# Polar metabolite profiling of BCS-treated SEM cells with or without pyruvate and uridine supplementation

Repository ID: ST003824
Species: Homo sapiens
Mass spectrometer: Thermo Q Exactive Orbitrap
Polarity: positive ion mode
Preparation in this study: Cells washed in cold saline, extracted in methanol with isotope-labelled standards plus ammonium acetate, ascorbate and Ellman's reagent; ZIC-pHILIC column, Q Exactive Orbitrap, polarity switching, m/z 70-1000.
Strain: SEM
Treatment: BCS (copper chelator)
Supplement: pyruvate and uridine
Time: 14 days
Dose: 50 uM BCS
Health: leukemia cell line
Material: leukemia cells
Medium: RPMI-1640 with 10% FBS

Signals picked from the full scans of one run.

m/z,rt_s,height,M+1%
171.149,56,1.1e6,-
577.516,105,1.2e6,45
836.533,105,1.1e6,63
790.552,107,6.7e6,46
904.584,107,6.1e6,50
627.529,107,4.9e6,47
887.556,107,2.1e6,60
838.548,107,1.3e6,55
840.564,107,1.1e6,53
788.537,107,1.1e6,48
902.568,107,1.1e6,56
605.548,107,1.0e6,42
812.538,107,1.0e6,49
762.520,107,8.5e5,49
625.513,107,7.8e5,43
814.553,107,6.2e5,50
750.532,108,2.5e6,44
902.387,108,2.5e6,64
885.359,108,2.4e6,49
674.279,108,2.0e6,28
538.519,108,1.9e6,45
663.450,108,1.1e6,46
778.566,108,1.1e6,43
869.364,108,1.1e6,71
654.328,108,9.9e5,35
740.518,108,9.8e5,37
520.508,108,8.8e5,38
658.288,108,8.5e5,23
776.548,108,7.2e5,53
768.544,110,1.1e7,50
391.282,110,1.0e7,25
752.548,110,5.5e6,45
766.528,110,4.2e6,49
149.023,110,3.8e6,8
724.521,110,3.2e6,44
84.508,110,2.8e6,-
794.560,110,2.0e6,44
684.195,110,1.0e6,62
87.622,110,1.0e6,-
700.565,110,7.9e5,-
